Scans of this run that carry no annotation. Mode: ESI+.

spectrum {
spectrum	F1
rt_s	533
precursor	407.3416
# mz,I(rel) (%)
75.002,9
82.066,11
86.094,9
110.110,10
125.001,22
146.057,8
171.030,12
182.080,10
184.073,32
185.010,10
185.072,9
194.195,10
227.988,8
264.269,34
265.275,12
290.874,9
321.241,8
323.862,10
325.129,11
366.255,8
368.400,12
407.340,100
}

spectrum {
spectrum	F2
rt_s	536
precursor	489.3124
# mz,I(rel) (%)
99.077,16
133.095,16
163.147,11
165.054,13
167.148,13
171.116,11
180.974,11
184.167,21
189.113,11
205.169,12
219.099,12
255.939,15
260.176,13
312.259,11
314.282,11
334.205,14
354.078,13
405.222,12
486.311,13
487.274,11
487.323,21
489.311,100
}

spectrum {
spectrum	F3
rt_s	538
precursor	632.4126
# mz,I(rel) (%)
160.089,9
223.098,10
233.086,8
251.092,20
252.093,10
271.749,10
273.029,8
301.213,13
308.155,12
333.986,8
348.145,9
348.174,8
389.142,8
408.159,10
460.265,32
463.233,9
520.283,21
572.391,29
573.407,8
593.481,8
630.398,12
632.413,100
}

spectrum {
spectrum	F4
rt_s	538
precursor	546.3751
# mz,I(rel) (%)
94.069,14
115.077,12
128.077,16
157.103,13
179.106,17
197.084,19
261.113,13
309.179,27
322.127,17
325.105,12
349.200,12
351.371,11
357.137,13
381.304,13
434.254,38
435.252,22
437.213,13
489.312,20
543.386,18
544.283,13
544.468,12
546.375,100
}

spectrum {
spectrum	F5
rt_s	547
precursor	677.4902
# mz,I(rel) (%)
108.088,24
127.051,13
137.113,12
146.120,14
166.124,11
172.121,11
175.133,32
233.170,11
291.199,11
297.259,11
327.230,12
395.277,14
425.313,11
535.467,13
551.333,19
552.321,15
607.388,55
642.447,11
663.451,100
664.458,26
675.427,14
675.501,12
}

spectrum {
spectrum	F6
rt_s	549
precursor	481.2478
# mz,I(rel) (%)
95.088,11
125.089,12
131.086,11
155.109,13
156.058,13
159.081,22
165.090,13
167.104,12
189.110,13
202.108,12
207.164,13
271.264,14
275.080,13
297.250,11
309.197,13
363.347,13
366.198,19
423.098,13
425.183,33
435.325,11
479.423,16
481.249,100
}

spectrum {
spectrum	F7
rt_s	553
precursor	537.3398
# mz,I(rel) (%)
82.067,39
123.045,19
137.068,16
139.077,15
169.096,17
193.052,27
195.074,15
213.075,52
234.116,17
237.120,15
254.139,46
264.268,100
265.278,36
266.278,19
276.118,18
282.279,52
296.148,27
385.976,17
477.313,19
521.522,19
535.322,20
537.339,96
}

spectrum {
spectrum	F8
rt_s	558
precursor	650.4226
# mz,I(rel) (%)
97.063,20
107.051,20
182.080,19
182.110,26
184.072,30
221.025,20
232.125,24
264.269,100
265.273,32
282.274,34
284.157,21
298.167,19
353.824,19
392.396,20
456.295,26
478.275,35
480.293,22
568.419,29
590.408,40
591.395,23
648.428,28
650.425,52
}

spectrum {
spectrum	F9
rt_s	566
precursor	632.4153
# mz,I(rel) (%)
190.161,9
245.135,8
260.170,9
262.143,13
266.140,17
280.151,13
284.155,9
293.174,50
305.172,13
308.149,17
312.157,12
334.255,10
362.195,9
442.267,13
461.278,12
477.324,9
520.302,9
572.389,23
573.393,9
618.402,8
630.397,11
632.416,100
}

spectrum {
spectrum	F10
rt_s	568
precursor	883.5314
# mz,I(rel) (%)
135.119,10
157.125,10
165.016,11
184.894,10
217.105,10
269.996,11
274.120,10
305.977,12
321.241,11
328.317,10
339.285,10
393.204,11
439.341,13
451.435,10
495.004,12
512.367,10
528.298,15
549.499,20
617.309,10
781.316,10
881.474,14
883.532,100
}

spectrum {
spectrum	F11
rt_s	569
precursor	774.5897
# mz,I(rel) (%)
118.089,14
138.092,14
184.073,100
185.088,15
195.006,31
205.132,16
219.172,25
270.237,13
289.820,13
298.208,15
310.153,14
317.270,15
429.092,15
489.345,14
591.520,15
633.580,32
634.570,16
634.638,15
714.209,14
771.510,14
772.490,16
774.594,57
}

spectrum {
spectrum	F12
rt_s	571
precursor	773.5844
# mz,I(rel) (%)
93.976,12
113.128,13
135.116,15
182.115,12
183.979,13
184.074,100
185.086,13
195.006,26
205.106,14
219.174,26
242.281,14
319.328,13
323.923,15
507.939,12
547.399,12
588.488,12
633.597,16
645.362,12
659.564,12
769.576,16
771.499,13
773.584,97
}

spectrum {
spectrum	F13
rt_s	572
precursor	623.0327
# mz,I(rel) (%)
87.046,12
159.080,10
160.097,9
219.103,15
219.178,14
241.192,10
264.270,100
266.138,10
282.279,25
322.169,10
351.959,10
393.295,10
455.983,18
463.314,11
475.986,14
477.986,10
540.006,57
541.009,10
558.018,25
605.596,10
621.403,12
623.030,41
}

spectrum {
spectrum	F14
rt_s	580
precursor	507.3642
# mz,I(rel) (%)
98.094,10
123.118,8
129.060,9
192.068,8
192.768,13
195.097,36
229.136,11
235.243,9
251.123,14
258.256,11
260.927,8
283.185,9
313.280,13
357.264,8
403.319,10
404.314,9
409.366,8
463.150,10
476.381,10
504.437,10
505.338,11
507.365,100
}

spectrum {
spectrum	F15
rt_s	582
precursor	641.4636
# mz,I(rel) (%)
153.053,18
189.129,16
205.082,13
207.134,13
216.138,24
234.148,43
244.131,15
260.127,17
262.143,47
278.136,31
280.155,92
281.140,15
298.166,76
365.205,13
389.185,13
410.290,17
477.318,100
478.323,23
479.326,17
584.384,17
586.405,14
639.450,12
}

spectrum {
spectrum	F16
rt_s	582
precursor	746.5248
# mz,I(rel) (%)
117.092,34
157.106,22
157.123,28
175.135,22
184.074,100
186.121,38
204.154,16
215.141,23
224.172,19
233.176,26
281.162,19
575.516,22
577.522,29
603.532,87
603.621,15
604.533,57
605.546,54
606.551,35
685.466,21
687.500,17
744.564,22
744.620,16
}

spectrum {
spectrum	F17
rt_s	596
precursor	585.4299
# mz,I(rel) (%)
149.095,12
163.115,20
184.071,16
193.047,13
197.075,13
219.173,27
220.174,20
220.213,14
237.115,12
246.147,14
249.132,18
267.141,46
282.016,13
285.105,13
292.187,12
305.190,39
314.265,12
323.197,20
472.480,13
525.275,12
529.365,19
585.427,100
}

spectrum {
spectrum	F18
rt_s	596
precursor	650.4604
# mz,I(rel) (%)
108.086,10
109.105,12
137.129,17
157.123,44
207.130,10
217.126,12
260.163,19
264.268,100
265.271,24
281.138,11
282.281,23
290.206,14
324.145,10
475.282,14
494.351,12
528.350,11
538.340,16
633.650,12
647.413,29
647.478,11
648.417,17
650.465,57
}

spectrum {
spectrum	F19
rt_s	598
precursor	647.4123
# mz,I(rel) (%)
157.122,12
165.093,11
168.084,9
193.125,9
225.110,10
235.131,32
253.179,9
253.202,9
263.130,14
264.267,60
281.137,19
282.146,12
282.282,15
299.153,19
475.264,25
521.311,9
538.338,18
587.395,21
588.386,9
645.487,29
645.597,9
647.414,100
}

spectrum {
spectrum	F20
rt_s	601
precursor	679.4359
# mz,I(rel) (%)
134.915,9
149.129,9
195.097,12
217.053,9
221.078,17
225.220,9
239.092,28
239.249,9
240.093,9
257.101,10
347.228,9
381.164,14
477.311,22
495.265,18
535.463,10
553.421,9
567.304,13
577.455,11
617.395,16
637.481,9
677.412,26
679.435,100
}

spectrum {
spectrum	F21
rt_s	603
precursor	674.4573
# mz,I(rel) (%)
87.046,25
142.123,31
156.137,58
200.163,51
237.078,33
237.112,25
239.096,53
264.296,21
292.297,40
297.097,21
313.272,22
336.223,24
339.288,25
353.177,22
425.285,25
505.274,22
563.324,31
577.517,30
617.400,21
671.483,27
672.485,22
674.459,100
}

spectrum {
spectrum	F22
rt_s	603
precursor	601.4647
# mz,I(rel) (%)
87.046,11
95.086,12
109.099,11
123.115,11
131.070,14
135.086,13
177.109,21
206.118,14
227.200,11
252.276,13
256.088,15
261.167,13
264.232,12
288.208,11
313.279,11
322.157,12
340.252,12
351.237,11
375.214,13
417.003,12
422.260,13
601.464,100
}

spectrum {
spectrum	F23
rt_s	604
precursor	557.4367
# mz,I(rel) (%)
87.043,3
92.911,3
109.099,2
131.052,3
159.120,3
162.097,3
184.067,2
237.106,2
238.108,2
331.121,2
334.770,2
341.227,2
345.253,3
414.004,3
431.232,2
445.272,2
498.525,3
528.313,3
537.430,3
554.382,3
555.464,3
557.437,100
}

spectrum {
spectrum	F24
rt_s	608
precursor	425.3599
# mz,I(rel) (%)
101.059,2
111.001,2
135.097,2
159.105,2
177.090,2
177.125,2
187.119,2
188.932,2
209.163,2
211.143,2
213.013,2
214.125,2
215.031,2
226.224,2
249.112,2
267.210,2
279.208,2
296.340,2
310.130,2
312.213,2
423.400,2
425.360,100
}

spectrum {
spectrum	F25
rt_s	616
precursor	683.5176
# mz,I(rel) (%)
216.135,9
234.155,12
244.133,12
251.091,14
263.158,8
272.130,9
288.122,7
290.138,18
306.133,12
308.148,100
309.145,11
310.154,10
325.154,8
364.209,15
519.365,9
520.364,13
552.325,7
574.327,9
607.392,9
626.428,9
628.456,17
680.434,9
}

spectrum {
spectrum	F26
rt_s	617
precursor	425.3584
# mz,I(rel) (%)
86.099,12
108.096,10
147.087,10
148.121,15
163.012,10
177.157,10
199.157,9
201.163,11
219.167,11
247.199,10
264.180,10
264.261,9
268.260,9
352.232,10
353.247,12
365.262,11
374.841,10
377.332,10
393.271,14
407.299,13
423.327,100
425.356,61
}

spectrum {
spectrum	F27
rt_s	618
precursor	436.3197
# mz,I(rel) (%)
96.047,9
97.100,10
113.103,10
157.100,9
160.084,15
165.077,13
187.016,8
199.017,11
207.133,9
210.987,9
215.151,11
255.780,9
265.244,11
266.191,11
283.125,10
327.302,8
366.320,11
368.324,10
381.250,11
421.296,14
422.186,8
436.321,100
}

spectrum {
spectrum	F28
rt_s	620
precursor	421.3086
# mz,I(rel) (%)
87.046,43
99.079,45
106.064,35
109.099,34
123.063,45
149.023,100
165.159,35
170.996,43
171.134,37
173.100,35
173.145,50
186.090,35
193.116,34
202.103,39
203.093,39
234.134,35
251.077,83
253.091,39
308.152,39
407.295,52
408.286,38
421.305,51
}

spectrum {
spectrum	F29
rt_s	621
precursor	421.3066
# mz,I(rel) (%)
93.073,41
95.087,46
107.088,46
109.109,58
119.087,83
140.113,48
149.021,79
153.083,49
230.803,46
247.243,47
251.077,100
253.148,49
282.229,48
310.155,44
321.142,42
354.272,46
391.306,41
395.193,43
407.295,46
419.329,48
419.373,41
419.703,48
}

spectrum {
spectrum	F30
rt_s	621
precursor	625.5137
# mz,I(rel) (%)
88.079,15
221.039,23
227.988,14
239.057,15
252.265,15
264.124,28
264.267,76
265.270,21
273.045,15
283.284,16
330.034,14
338.191,25
351.248,15
370.222,15
393.965,24
399.132,21
455.203,17
455.985,16
477.994,26
622.031,100
622.927,16
623.037,66
}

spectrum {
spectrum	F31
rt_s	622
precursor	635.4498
# mz,I(rel) (%)
95.088,19
223.265,13
237.143,14
250.251,18
264.232,12
264.271,34
282.276,15
284.274,13
313.276,12
353.267,13
363.177,20
409.192,19
431.336,15
520.308,14
521.308,23
523.323,18
524.323,15
538.875,14
632.408,17
633.369,16
633.434,84
635.450,100
}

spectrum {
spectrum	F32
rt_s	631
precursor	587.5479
# mz,I(rel) (%)
107.078,6
109.101,5
117.090,5
138.854,6
153.129,6
163.114,5
256.852,7
275.180,6
279.285,6
293.074,5
300.313,5
349.265,6
357.895,7
420.117,5
459.328,8
481.348,6
513.171,6
530.256,6
550.346,6
567.845,6
572.435,6
587.548,100
}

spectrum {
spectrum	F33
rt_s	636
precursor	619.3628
# mz,I(rel) (%)
125.093,25
133.101,25
223.184,26
262.248,43
264.269,85
291.213,34
293.173,29
310.298,28
426.320,28
477.990,33
507.294,34
508.319,26
540.008,50
552.581,30
558.020,52
559.519,30
560.425,37
616.456,39
616.569,36
617.327,25
617.499,50
619.371,100
}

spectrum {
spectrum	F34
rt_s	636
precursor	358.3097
# mz,I(rel) (%)
123.078,8
147.072,10
160.089,9
172.100,8
184.083,9
199.991,11
200.078,8
230.148,7
237.966,5
244.201,11
272.207,6
285.118,9
296.285,8
302.245,6
328.255,6
333.138,7
342.278,22
342.315,6
343.286,12
356.294,8
358.308,100
}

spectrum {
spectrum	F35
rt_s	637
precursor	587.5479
# mz,I(rel) (%)
79.052,5
123.111,4
139.885,5
149.117,4
153.132,4
157.142,5
185.056,5
185.881,5
302.138,4
304.305,5
361.148,5
364.276,6
369.362,5
386.355,4
474.283,5
527.363,5
548.477,5
549.339,6
584.420,4
585.467,22
585.978,5
587.548,100
}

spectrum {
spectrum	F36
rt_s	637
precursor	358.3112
# mz,I(rel) (%)
89.918,10
175.059,12
191.088,14
199.084,10
255.160,10
278.073,8
279.301,11
284.240,7
314.324,12
328.097,7
328.266,17
340.296,10
342.284,16
343.274,18
344.304,11
355.774,10
356.021,17
358.310,100
}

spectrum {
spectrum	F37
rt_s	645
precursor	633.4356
# mz,I(rel) (%)
91.057,16
95.090,14
120.157,14
195.058,14
245.231,16
264.270,76
282.279,32
296.317,14
314.283,13
351.253,21
382.257,13
392.389,14
409.179,17
457.300,15
465.310,13
478.341,16
511.787,15
521.307,47
630.492,16
631.400,14
631.492,15
633.435,100
}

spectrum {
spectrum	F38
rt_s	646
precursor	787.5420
# mz,I(rel) (%)
117.095,15
149.025,12
178.103,12
182.158,13
184.073,100
203.125,10
209.083,10
235.100,11
277.200,10
285.281,10
288.199,11
363.238,9
441.239,10
447.125,11
605.558,10
615.489,10
616.507,13
643.539,12
716.338,10
728.528,10
784.607,12
787.545,47
}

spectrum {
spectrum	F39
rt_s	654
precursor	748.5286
# mz,I(rel) (%)
151.151,14
153.127,13
184.073,15
201.095,13
207.061,15
228.082,13
228.186,13
233.177,15
260.163,13
309.298,13
310.838,12
314.180,12
465.244,14
578.448,21
583.546,13
603.540,15
605.557,16
636.405,14
688.515,45
689.505,20
690.517,15
748.529,100
}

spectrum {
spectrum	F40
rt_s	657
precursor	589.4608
# mz,I(rel) (%)
95.080,14
105.000,14
119.991,12
166.096,13
197.191,13
211.097,12
216.074,19
248.169,12
262.255,22
270.208,12
270.244,12
280.303,12
309.320,12
310.329,19
327.353,12
389.288,15
436.321,14
459.323,15
478.871,12
587.456,13
587.550,100
587.610,17
}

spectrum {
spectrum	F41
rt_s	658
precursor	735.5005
# mz,I(rel) (%)
117.069,9
184.072,54
193.084,13
221.080,19
233.168,12
237.074,15
239.093,35
240.097,12
293.175,14
567.353,9
576.509,14
591.567,9
597.489,12
675.481,16
695.465,12
696.462,12
731.349,9
731.533,18
732.440,14
732.535,13
733.484,37
735.500,100
}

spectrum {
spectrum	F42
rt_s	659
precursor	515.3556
# mz,I(rel) (%)
102.095,10
191.053,10
257.178,10
260.157,12
263.090,13
263.183,10
283.259,11
309.798,14
310.313,10
319.797,11
408.785,12
415.207,11
421.199,10
456.331,10
472.407,10
473.328,10
479.306,12
496.424,10
512.518,19
513.357,11
513.415,21
515.355,100
}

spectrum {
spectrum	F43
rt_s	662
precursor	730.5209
# mz,I(rel) (%)
117.097,14
135.115,13
172.084,14
174.148,13
184.073,19
191.113,14
264.265,12
276.128,14
294.133,45
295.165,13
341.664,13
377.312,12
391.282,37
413.203,15
477.322,36
589.526,27
591.537,24
615.471,12
686.445,15
727.975,13
728.498,34
730.525,100
}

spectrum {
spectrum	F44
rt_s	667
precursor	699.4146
# mz,I(rel) (%)
87.044,7
99.081,8
141.020,7
184.074,11
250.114,8
261.167,6
264.269,8
265.266,6
266.252,7
359.212,6
387.371,9
417.245,6
496.467,6
520.510,12
577.123,7
577.572,6
597.525,9
622.390,7
629.452,8
696.512,7
697.500,11
699.411,100
}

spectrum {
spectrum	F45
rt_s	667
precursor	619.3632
# mz,I(rel) (%)
84.080,48
87.050,54
102.127,54
187.144,69
245.944,51
264.268,100
278.212,50
290.924,48
310.999,54
373.965,55
381.098,50
391.321,60
435.241,54
477.983,80
499.946,50
537.826,50
558.027,100
573.373,76
616.565,78
617.400,50
617.459,76
617.631,50
}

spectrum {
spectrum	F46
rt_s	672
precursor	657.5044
# mz,I(rel) (%)
95.088,13
133.087,16
146.060,13
169.045,28
194.126,12
196.098,15
225.077,14
270.309,12
278.293,14
297.209,12
319.220,31
375.248,24
477.320,18
478.337,13
484.394,13
507.322,15
546.358,12
622.873,13
654.482,18
655.492,29
655.630,13
657.503,100
}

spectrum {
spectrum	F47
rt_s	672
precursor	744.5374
# mz,I(rel) (%)
84.082,3
233.079,3
251.093,6
252.093,4
269.102,9
270.110,3
280.156,4
290.141,3
308.147,11
309.159,5
572.388,8
573.385,4
576.391,4
632.412,8
666.527,3
684.517,21
685.513,11
686.522,3
687.475,3
688.488,3
742.521,11
744.537,100
}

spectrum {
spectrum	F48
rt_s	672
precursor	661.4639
# mz,I(rel) (%)
95.093,13
216.134,14
233.180,13
245.169,16
279.188,14
282.283,25
286.184,14
306.249,12
383.333,12
440.779,12
477.317,22
485.343,13
496.424,12
551.349,12
606.489,14
607.393,14
619.166,12
651.893,15
658.506,23
659.441,20
659.544,13
661.472,100
}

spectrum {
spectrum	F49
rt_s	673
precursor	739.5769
# mz,I(rel) (%)
164.009,27
184.074,25
185.076,12
215.066,13
246.119,13
260.160,34
262.137,14
269.100,22
288.128,13
290.143,14
308.150,100
309.158,22
326.161,28
570.145,15
572.418,14
575.495,23
599.495,16
630.396,16
682.496,15
697.470,12
736.450,30
737.451,15
}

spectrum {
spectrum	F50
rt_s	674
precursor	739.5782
# mz,I(rel) (%)
87.044,12
120.968,17
168.102,13
262.145,30
269.104,18
290.135,18
306.133,19
308.149,100
309.156,27
327.162,14
380.288,12
441.255,13
575.502,14
577.511,13
597.487,27
598.480,13
599.500,14
617.565,16
682.495,15
695.454,26
735.441,18
735.470,13
}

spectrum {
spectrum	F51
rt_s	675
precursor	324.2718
# mz,I(rel) (%)
99.013,10
107.086,8
112.022,16
113.029,10
133.074,5
146.028,8
158.071,7
170.100,8
182.096,8
190.032,7
191.033,6
224.144,7
225.071,5
229.103,5
243.156,4
248.244,5
273.028,11
282.316,7
283.329,7
284.300,7
322.254,4
324.269,100
}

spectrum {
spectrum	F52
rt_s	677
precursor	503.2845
# mz,I(rel) (%)
126.027,12
136.063,16
161.137,13
192.079,11
216.921,12
238.157,11
242.280,15
250.243,13
283.155,11
341.202,11
388.217,13
417.328,11
437.197,11
449.410,12
457.286,23
458.289,11
459.359,12
500.511,14
501.198,13
501.366,11
501.514,13
503.283,100
}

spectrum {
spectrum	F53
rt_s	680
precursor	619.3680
# mz,I(rel) (%)
108.090,18
193.163,23
252.282,18
260.176,22
262.253,45
264.268,46
266.281,19
266.989,22
269.174,23
269.943,26
288.995,20
347.844,20
389.158,18
394.063,24
407.237,22
449.380,18
477.986,22
481.358,26
540.016,38
540.121,24
541.018,22
619.370,100
}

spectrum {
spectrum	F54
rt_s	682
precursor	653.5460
# mz,I(rel) (%)
157.090,18
179.078,18
190.120,25
191.127,16
239.063,19
243.089,23
261.994,18
262.108,40
263.107,18
264.124,100
264.269,49
265.131,21
265.273,42
267.082,16
280.121,19
317.210,26
318.213,17
432.234,29
544.361,26
546.375,31
638.442,16
650.470,27
}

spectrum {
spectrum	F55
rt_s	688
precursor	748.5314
# mz,I(rel) (%)
109.099,12
111.951,11
166.100,10
184.075,15
195.004,13
205.095,11
264.125,10
264.161,11
309.158,11
320.153,10
424.262,11
636.414,11
639.452,10
666.528,24
668.529,15
688.512,21
688.637,15
689.515,19
702.396,21
744.542,14
745.545,30
748.530,100
}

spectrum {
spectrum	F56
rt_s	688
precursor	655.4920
# mz,I(rel) (%)
135.079,11
163.111,14
164.141,10
181.126,10
192.136,31
225.072,16
254.132,10
264.123,83
265.128,51
282.278,12
317.210,14
318.210,17
360.295,11
416.238,14
432.219,17
434.251,25
544.357,12
546.375,56
547.383,18
653.462,15
653.546,12
655.489,100
}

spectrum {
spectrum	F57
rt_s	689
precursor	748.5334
# mz,I(rel) (%)
182.087,16
184.073,22
185.082,16
195.005,23
221.010,15
265.173,16
267.265,18
284.146,15
320.153,20
391.227,15
576.382,21
603.533,27
607.554,16
629.370,15
666.535,33
667.540,18
688.512,41
689.528,29
703.411,23
745.549,29
746.594,15
748.533,100
}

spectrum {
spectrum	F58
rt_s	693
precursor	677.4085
# mz,I(rel) (%)
100.970,17
148.952,18
192.978,17
209.074,20
274.874,20
277.077,16
281.242,16
287.278,22
292.296,25
310.169,19
310.309,17
479.423,18
481.379,16
545.967,17
551.311,17
578.517,15
606.542,16
607.391,16
615.454,16
674.500,16
675.514,23
677.409,100
}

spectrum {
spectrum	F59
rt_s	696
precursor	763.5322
# mz,I(rel) (%)
164.006,14
184.074,100
185.076,17
186.082,17
215.168,15
296.238,20
313.271,14
327.219,13
335.225,14
350.261,14
394.754,17
441.238,15
474.157,13
503.170,15
515.313,12
546.863,15
567.324,16
588.604,17
634.535,15
761.514,20
761.603,12
763.529,37
}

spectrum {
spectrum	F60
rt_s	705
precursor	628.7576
# mz,I(rel) (%)
117.091,12
139.073,13
186.142,18
203.133,13
215.154,17
233.178,13
273.186,13
313.198,28
353.258,12
354.261,16
399.195,18
465.009,13
471.215,19
475.397,14
530.372,26
531.386,21
550.968,13
571.504,13
585.195,15
586.437,100
586.514,14
587.444,50
}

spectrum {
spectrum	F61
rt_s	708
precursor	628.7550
# mz,I(rel) (%)
143.932,24
157.105,26
186.124,28
240.235,27
244.167,23
278.186,23
278.219,23
279.232,28
287.180,28
297.241,30
313.273,42
350.715,34
389.260,30
462.324,22
474.292,24
530.380,34
531.383,28
586.438,100
587.450,40
591.491,25
626.406,35
626.594,23
}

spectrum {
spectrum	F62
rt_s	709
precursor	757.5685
# mz,I(rel) (%)
80.976,12
99.081,9
173.085,12
184.072,40
184.121,11
203.130,10
225.053,11
299.072,11
359.032,10
372.114,10
497.310,9
571.527,9
590.368,14
591.390,10
632.487,13
645.448,14
646.429,11
647.422,10
647.707,10
658.793,9
672.698,10
757.570,100
}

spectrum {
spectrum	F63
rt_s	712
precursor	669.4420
# mz,I(rel) (%)
83.009,9
83.070,9
163.115,10
167.148,11
177.118,12
189.111,12
203.128,13
237.147,9
283.267,9
311.106,11
315.303,9
329.169,9
378.284,12
394.266,9
549.267,9
605.509,10
626.313,13
635.525,9
637.330,10
662.449,9
667.505,9
669.442,100
}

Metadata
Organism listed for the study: Homo sapiens
Acquired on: maXis
Preparation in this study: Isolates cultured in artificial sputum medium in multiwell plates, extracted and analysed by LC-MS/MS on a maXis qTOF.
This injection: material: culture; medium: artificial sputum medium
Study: CF Strains ASM Media
Accession: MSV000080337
